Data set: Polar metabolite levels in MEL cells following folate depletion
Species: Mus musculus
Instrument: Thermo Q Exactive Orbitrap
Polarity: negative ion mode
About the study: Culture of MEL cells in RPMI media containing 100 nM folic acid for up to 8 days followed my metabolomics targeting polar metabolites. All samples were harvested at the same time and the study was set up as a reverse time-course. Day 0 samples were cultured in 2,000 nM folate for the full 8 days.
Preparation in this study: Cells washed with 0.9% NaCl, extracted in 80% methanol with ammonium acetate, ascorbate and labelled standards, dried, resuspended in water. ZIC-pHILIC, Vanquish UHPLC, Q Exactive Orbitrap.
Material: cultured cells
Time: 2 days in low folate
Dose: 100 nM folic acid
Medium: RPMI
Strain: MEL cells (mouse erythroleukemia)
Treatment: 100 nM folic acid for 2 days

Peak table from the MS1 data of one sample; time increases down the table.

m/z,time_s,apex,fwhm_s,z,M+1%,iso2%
567.804,1168,2.0e5,10,-,-,-
595.787,1168,1.2e5,6,-,-,-
461.838,1168,1.1e5,10,-,-,-
160.965,1168,7.1e4,17,-,-,-
575.791,1168,6.9e4,6,-,-,-
246.930,1168,6.6e4,13,-,-,-
524.806,1168,6.6e4,7,-,-,-
405.848,1168,5.8e4,10,-,-,-
628.775,1170,4.9e5,10,-,-,-
734.739,1170,3.1e5,9,-,-,-
681.758,1170,1.3e5,6,-,-,-
326.910,1170,1.0e5,9,-,-,-
648.770,1170,1.0e5,7,-,-,-
356.376,1170,1.0e5,7,-,-,-
701.755,1170,8.9e4,6,-,-,-
328.890,1170,5.9e4,10,-,-,-
178.976,1170,5.8e4,14,-,-,-
93.035,1170,5.1e4,9,-,-,-
118.958,1171,4.4e5,6,-,-,-
383.858,1171,2.2e5,9,-,-,-
856.681,1171,1.8e5,6,-,-,-
500.827,1171,1.3e5,10,-,-,-
293.900,1171,8.8e4,13,-,-,-
689.745,1171,7.1e4,6,-,-,-
432.875,1171,7.0e4,7,-,-,-
135.971,1171,4.3e4,12,-,-,-
538.781,1173,4.3e5,9,-,-,-
363.861,1173,4.2e5,9,1,9,-
424.830,1173,3.0e5,7,-,-,-
284.899,1173,2.9e5,10,-,-,-
288.896,1173,2.6e5,12,-,-,-
644.748,1173,2.5e5,7,-,-,-
578.775,1173,2.0e5,9,-,-,-
872.654,1173,1.7e5,6,-,-,-
750.715,1173,1.7e5,7,-,-,-
371.848,1173,1.6e5,7,-,-,-
516.800,1173,1.3e5,7,-,-,-
392.882,1173,9.2e4,12,-,-,-
388.869,1173,6.9e4,7,-,-,-
359.872,1173,6.8e4,7,-,-,-
344.854,1173,5.9e4,13,-,-,-
372.881,1173,3.2e4,10,-,-,-
178.935,1174,5.4e5,13,-,-,-
472.810,1174,5.4e5,7,-,-,-
554.757,1174,2.8e5,7,-,-,-
220.945,1174,2.6e5,12,-,-,-
222.924,1174,2.1e5,12,-,-,-
660.722,1174,2.0e5,6,-,-,-
286.917,1174,1.8e5,10,-,-,-
594.749,1174,1.6e5,6,-,-,-
187.935,1174,1.5e5,13,-,-,-
782.663,1174,1.1e5,6,-,-,-
391.844,1174,1.0e5,6,-,-,-
474.808,1174,8.5e4,7,-,-,-
253.907,1174,8.3e4,7,-,-,-
309.874,1174,6.6e4,9,-,-,-
322.897,1174,5.4e4,10,-,-,-
348.876,1174,5.2e4,7,-,-,-
157.087,1174,4.1e4,16,-,-,-
488.784,1176,3.5e5,9,-,-,-
440.804,1176,1.9e5,7,-,-,-
282.904,1176,1.5e5,12,-,-,-
532.774,1176,1.4e5,7,-,-,-
244.932,1176,1.4e5,17,-,-,-
676.699,1176,1.1e5,6,-,-,-
610.724,1176,1.1e5,7,-,-,-
379.835,1176,9.6e4,7,-,-,-
490.782,1176,9.1e4,7,-,-,-
278.882,1176,7.3e4,9,-,-,-
556.756,1176,7.2e4,6,-,-,-
572.729,1176,6.4e4,6,-,-,-
300.874,1176,5.6e4,7,-,-,-
410.836,1176,4.9e4,6,-,-,-
344.864,1176,4.9e4,9,-,-,-
182.965,1176,4.6e4,9,-,-,-
180.933,1176,4.5e4,10,-,-,-
176.029,1176,4.4e4,10,-,-,-
266.914,1176,4.3e4,9,-,-,-
154.960,1176,4.3e4,14,-,-,-
308.883,1176,3.7e4,7,-,-,-
570.731,1177,2.3e5,9,-,-,-
180.953,1177,2.0e5,19,-,-,-
238.890,1177,1.6e5,12,-,-,-
692.672,1177,8.8e4,7,-,-,-
506.756,1177,7.3e4,9,-,-,-
814.610,1177,6.8e4,6,-,-,-
388.854,1177,5.6e4,10,-,-,-
358.858,1177,5.2e4,16,-,-,-
360.828,1177,5.1e4,7,-,-,-
235.171,1177,4.6e4,19,-,-,-
304.870,1178,4.4e5,12,-,-,-
504.758,1178,3.4e5,7,-,-,-
384.817,1178,3.3e5,9,-,-,-
586.705,1178,3.0e5,7,-,-,-
216.932,1178,2.5e5,13,-,-,-
298.878,1178,1.5e5,14,-,-,-
548.748,1178,1.3e5,7,-,-,-
302.891,1178,1.2e5,19,-,-,-
588.703,1178,1.1e5,7,-,-,-
426.811,1178,1.1e5,9,-,-,-
566.721,1178,1.0e5,6,-,-,-
522.729,1178,9.7e4,9,-,-,-
269.881,1178,9.5e4,9,-,-,-
626.699,1178,8.0e4,6,-,-,-
198.963,1178,7.6e4,13,-,-,-
306.869,1178,7.2e4,10,-,-,-
360.838,1178,5.4e4,10,-,-,-
324.857,1178,5.0e4,12,-,-,-
190.036,1178,4.9e4,13,-,-,-
325.848,1178,4.9e4,10,-,-,-
107.934,1178,4.1e4,12,-,-,-
391.820,1178,4.0e4,7,-,-,-
602.679,1180,2.8e5,7,-,-,-
520.732,1180,2.5e5,10,-,-,-
161.958,1180,2.2e5,19,-,-,-
564.723,1180,1.8e5,10,-,-,-
404.828,1180,1.8e5,13,-,-,-
604.677,1180,1.2e5,9,-,-,-
203.909,1180,1.2e5,12,-,-,-
724.619,1180,1.1e5,6,-,-,-
238.898,1180,1.0e5,14,-,-,-
224.884,1180,9.7e4,9,-,-,-
846.560,1180,9.6e4,6,-,-,-
642.673,1180,9.4e4,6,-,-,-
862.533,1180,7.3e4,6,-,-,-
320.836,1180,6.1e4,26,-,-,-
420.817,1180,5.6e4,9,-,-,-
112.963,1180,3.6e4,10,-,-,-
116.955,1181,2.0e5,13,-,-,-
702.637,1181,1.0e5,10,-,-,-
538.704,1181,9.6e4,17,-,-,-
740.593,1181,9.5e4,10,-,-,-
456.778,1181,8.6e4,20,-,-,-
380.824,1181,8.5e4,13,-,-,-
194.908,1181,8.3e4,20,-,-,-
658.646,1181,7.0e4,6,-,-,-
402.790,1181,5.7e4,7,-,-,-
156.909,1181,5.1e4,19,-,-,-
113.000,1181,3.5e4,17,-,-,-
580.697,1183,3.5e5,14,-,-,-
442.784,1183,2.6e5,12,-,-,-
582.695,1183,1.5e5,14,-,-,-
158.951,1183,1.2e5,16,-,-,-
156.920,1183,9.9e4,9,-,-,-
220.879,1183,7.0e4,14,-,-,-
115.004,1183,5.6e4,16,-,-,-
484.736,1183,5.1e4,9,-,-,-
840.550,1183,5.0e4,9,-,-,-
114.952,1183,4.5e4,16,-,-,-
618.654,1184,3.1e5,14,-,-,-
282.888,1184,1.8e5,20,-,-,-
418.764,1184,1.5e5,20,-,-,-
280.851,1184,1.0e5,20,-,-,-
674.621,1184,9.6e4,24,-,-,-
382.845,1184,9.6e4,20,-,-,-
878.506,1184,8.2e4,10,-,-,-
376.812,1184,7.3e4,23,-,-,-
880.506,1184,5.6e4,9,-,-,-
376.801,1184,5.0e4,38,-,-,-
552.679,1186,3.4e5,17,-,-,-
536.705,1186,2.8e5,13,-,-,-
318.865,1186,2.1e5,17,-,-,-
422.799,1186,2.1e5,22,-,-,-
285.855,1186,1.9e5,20,-,-,-
620.652,1186,1.7e5,17,-,-,-
718.611,1186,1.7e5,13,-,-,-
500.710,1186,1.5e5,17,-,-,-
236.919,1186,1.4e5,23,-,-,-
756.569,1186,1.1e5,14,-,-,-
97.984,1186,1.1e5,29,-,-,-
620.716,1186,9.4e4,17,-,-,-
270.849,1186,9.0e4,32,-,-,-
680.655,1186,8.6e4,13,-,-,-
856.525,1186,8.5e4,14,-,-,-
758.567,1186,8.1e4,13,-,-,-
560.713,1186,7.9e4,10,-,-,-
341.822,1186,7.8e4,20,-,-,-
720.610,1186,7.6e4,13,-,-,-
74.974,1186,5.9e4,26,-,-,-
638.663,1186,4.8e4,14,-,-,-
160.881,1186,4.5e4,39,-,-,-
462.754,1186,3.9e4,6,-,-,-
634.628,1187,4.9e5,17,-,-,-
161.953,1187,4.8e5,33,-,-,-
636.626,1187,3.1e5,16,-,-,-
520.757,1187,2.5e5,17,-,-,-
98.949,1187,2.0e5,10,-,-,-
772.542,1187,1.8e5,16,-,-,-
362.797,1187,1.5e5,14,-,-,-
374.832,1187,1.3e5,13,-,-,-
116.917,1187,1.1e5,36,-,-,-
600.667,1187,1.1e5,20,-,-,-
894.480,1187,8.4e4,14,-,-,-
896.479,1187,6.7e4,14,-,-,-
436.791,1187,6.7e4,30,-,-,-
320.864,1187,6.3e4,10,-,-,-
159.966,1187,6.0e4,29,-,-,-
418.822,1187,5.8e4,24,-,-,-
423.768,1187,5.1e4,14,-,-,-
144.067,1187,4.7e4,25,-,-,-
137.025,1187,4.5e4,13,-,-,-
287.853,1187,4.3e4,13,-,-,-
396.840,1187,4.3e4,17,-,-,-
87.045,1187,4.2e4,26,-,-,-
144.955,1187,3.6e4,14,-,-,-
196.927,1189,3.8e5,26,-,-,-
155.919,1189,2.5e5,27,-,-,-
460.756,1189,2.4e5,19,-,-,-
834.542,1189,1.3e5,13,-,-,-
179.930,1189,9.6e4,23,-,-,-
522.756,1189,9.3e4,14,-,-,-
818.568,1189,8.9e4,13,-,-,-
754.559,1189,8.8e4,22,-,-,-
858.523,1189,6.7e4,11,-,-,-
736.648,1189,5.7e4,19,-,-,-
854.516,1189,4.8e4,23,-,-,-
125.960,1189,3.7e4,10,-,-,-
143.072,1189,3.4e4,22,-,-,-
116.955,1190,3.7e5,17,-,-,-
236.849,1190,2.9e5,26,-,-,-
256.871,1190,1.9e5,26,-,-,-
558.715,1190,1.8e5,17,-,-,-
134.971,1190,1.6e5,30,-,-,-
160.943,1190,1.4e5,26,-,-,-
116.919,1190,1.1e5,16,-,-,-
912.453,1190,1.0e5,22,-,-,-
638.625,1190,9.7e4,17,-,-,-
705.614,1190,7.7e4,13,-,-,-
201.907,1190,7.6e4,26,-,-,-
798.585,1190,7.4e4,14,-,-,-
660.671,1190,6.7e4,20,-,-,-
278.860,1190,6.7e4,30,-,-,-
132.937,1190,6.3e4,22,-,-,-
774.605,1190,6.2e4,23,-,-,-
663.623,1190,5.9e4,16,-,-,-
972.458,1190,5.9e4,14,-,-,-
876.496,1190,5.7e4,13,-,-,-
635.659,1190,5.4e4,11,-,-,-
218.920,1190,4.9e4,26,-,-,-
914.451,1190,4.8e4,9,-,-,-
776.539,1190,4.5e4,9,-,-,-
774.573,1190,4.2e4,14,-,-,-
232.893,1190,3.4e4,9,-,-,-
177.932,1191,5.1e5,26,-,-,-
574.688,1191,4.7e5,20,1,15,-
712.603,1191,3.0e5,20,-,-,-
734.585,1191,2.7e5,19,-,-,-
242.896,1191,2.4e5,30,-,-,-
676.646,1191,2.4e5,19,-,-,-
696.629,1191,2.2e5,16,1,23,57
638.688,1191,1.6e5,16,-,-,-
116.965,1191,1.5e5,35,-,-,-
392.787,1191,1.5e5,22,-,-,-
498.776,1191,1.5e5,23,-,-,-
174.925,1191,1.4e5,29,-,-,-
141.974,1191,1.4e5,30,-,-,-
658.672,1191,1.4e5,24,-,-,-
360.863,1191,1.3e5,24,-,-,-
814.559,1191,1.0e5,23,-,-,-
497.716,1191,9.8e4,20,-,-,-
706.569,1191,9.2e4,6,-,-,-
690.596,1191,9.2e4,13,-,-,-
655.636,1191,9.1e4,13,-,-,-
415.771,1191,8.4e4,22,-,-,-
692.594,1191,8.0e4,17,-,-,-
716.602,1191,7.4e4,29,-,-,-
594.665,1191,7.1e4,13,-,-,-
194.938,1191,6.7e4,30,-,-,-
439.741,1191,6.5e4,20,-,-,-
316.850,1191,6.1e4,38,-,-,-
528.715,1191,5.8e4,11,-,-,-
234.904,1191,5.8e4,36,-,-,-
712.571,1191,5.8e4,10,-,-,-
361.802,1191,3.7e4,11,-,-,-
650.601,1193,6.2e5,20,-,-,-
300.860,1193,4.8e5,23,-,-,-
674.648,1193,3.9e5,17,-,-,-
314.852,1193,2.7e5,35,-,-,-
98.949,1193,2.3e5,9,-,-,-
570.652,1193,2.3e5,17,-,-,-
736.584,1193,2.1e5,16,-,-,-
788.516,1193,2.0e5,17,-,-,-
434.737,1193,1.9e5,17,-,-,-
158.971,1193,1.8e5,32,-,-,-
440.772,1193,1.8e5,24,-,-,-
554.679,1193,1.7e5,19,-,-,-
874.498,1193,1.7e5,16,-,-,-
872.500,1193,1.6e5,17,-,-,-
434.796,1193,1.6e5,23,-,-,-
115.976,1193,1.6e5,27,-,-,-
616.642,1193,1.5e5,17,-,-,-
472.752,1193,1.4e5,22,-,-,-
99.009,1193,1.4e5,35,-,-,-
478.727,1193,1.3e5,22,-,-,-
926.428,1193,1.2e5,20,-,-,-
910.454,1193,1.2e5,13,-,-,-
150.947,1193,1.2e5,30,-,-,-
585.680,1193,1.0e5,13,-,-,-
836.543,1193,9.2e4,16,-,-,-
598.733,1193,8.6e4,23,-,-,-
635.629,1193,7.5e4,16,-,-,-
394.784,1193,7.4e4,16,-,-,-
572.651,1193,7.4e4,16,-,-,-
708.568,1193,7.2e4,16,-,-,-
654.636,1193,6.9e4,17,-,-,-
758.632,1193,6.6e4,7,-,-,-
534.752,1193,6.6e4,19,-,-,-
500.773,1193,6.4e4,26,-,-,-
593.666,1193,6.0e4,22,-,-,-
732.580,1193,5.2e4,16,-,-,-
776.604,1193,5.0e4,9,-,-,-
640.686,1193,4.9e4,10,-,-,-
143.035,1193,4.8e4,13,-,-,-
302.859,1193,4.5e4,19,-,-,-
478.744,1193,4.5e4,13,-,-,-
610.667,1193,4.4e4,17,-,-,-
228.849,1193,3.8e4,19,-,-,-
301.829,1194,5.1e5,17,-,-,-
652.600,1194,3.8e5,19,-,-,-
568.654,1194,3.7e5,17,-,-,-
232.906,1194,3.4e5,39,-,-,-
334.839,1194,3.0e5,26,-,-,-
636.690,1194,3.0e5,17,-,-,-
162.954,1194,2.8e5,33,-,-,-
516.683,1194,2.4e5,20,-,-,-
850.518,1194,1.6e5,14,-,-,-
396.798,1194,1.4e5,30,-,-,-
774.541,1194,1.4e5,19,-,-,-
852.517,1194,1.2e5,19,-,-,-
303.827,1194,1.1e5,20,-,-,-
219.883,1194,1.1e5,19,-,-,-
401.786,1194,1.1e5,17,-,-,-
340.831,1194,1.1e5,36,-,-,-
988.430,1194,7.1e4,9,-,-,-
310.839,1194,7.1e4,23,-,-,-
678.646,1194,6.4e4,23,-,-,-
636.656,1194,6.2e4,17,-,-,-
452.765,1194,5.9e4,14,-,-,-
392.804,1194,5.8e4,16,-,-,-
816.559,1194,5.6e4,23,-,-,-
403.784,1194,5.3e4,16,-,-,-
254.891,1194,5.2e4,11,-,-,-
114.926,1194,5.1e4,27,-,-,-
306.078,1194,4.7e4,29,-,-,-
682.603,1194,4.6e4,19,-,-,-
310.795,1194,4.3e4,20,-,-,-
750.561,1196,2.5e5,19,1,17,81
714.602,1196,2.4e5,19,1,22,-
236.872,1196,2.2e5,29,-,-,-
357.796,1196,1.7e5,16,-,-,-
890.472,1196,1.7e5,16,-,-,-
252.893,1196,1.6e5,24,-,-,-
790.514,1196,1.6e5,16,-,-,-
888.473,1196,1.3e5,17,-,-,-
654.598,1196,1.3e5,19,-,-,-
236.878,1196,1.2e5,23,-,-,-
928.427,1196,1.0e5,14,-,-,-
202.902,1196,8.5e4,33,-,-,-
100.965,1196,7.4e4,24,-,-,-
792.513,1196,7.0e4,14,-,-,-
525.708,1196,6.8e4,11,-,-,-
198.924,1196,6.6e4,26,-,-,-
296.883,1196,6.4e4,19,-,-,-
643.646,1196,5.9e4,11,-,-,-
534.711,1196,5.1e4,23,-,-,-
517.721,1196,5.0e4,14,-,-,-
258.927,1196,4.9e4,19,-,-,-
182.911,1196,4.8e4,24,-,-,-
656.636,1196,4.6e4,10,-,-,-
723.594,1196,3.8e4,10,-,-,-
293.832,1197,3.0e5,26,-,-,-
262.904,1197,2.9e5,29,-,-,-
340.815,1197,2.7e5,24,-,-,-
218.915,1197,2.7e5,32,-,-,-
576.687,1197,2.4e5,23,-,-,-
375.778,1197,2.3e5,22,-,-,-
400.817,1197,2.2e5,24,-,-,-
390.806,1197,1.5e5,19,-,-,-
154.909,1197,1.4e5,24,-,-,-
812.560,1197,1.3e5,19,-,-,-
240.864,1197,1.3e5,23,-,-,-
236.846,1197,1.0e5,16,-,-,-
188.903,1197,9.9e4,29,-,-,-
116.993,1197,9.8e4,23,-,-,-
540.728,1197,9.7e4,14,-,-,-
892.470,1197,8.4e4,17,-,-,-
578.688,1197,6.4e4,24,-,-,-
651.603,1197,6.1e4,14,-,-,-
116.968,1197,5.6e4,26,-,-,-
217.920,1197,5.5e4,32,-,-,-
256.862,1197,5.1e4,35,-,-,-
675.650,1197,4.7e4,16,-,-,-
836.608,1197,3.1e4,10,-,-,-
276.896,1199,8.1e4,39,-,-,-
299.866,1199,8.0e4,22,-,-,-
214.937,1199,7.9e4,33,-,-,-
236.739,1199,5.9e4,26,-,-,-
713.604,1199,5.4e4,25,-,-,-
662.624,1199,5.0e4,14,-,-,-
694.624,1199,4.2e4,13,-,-,-
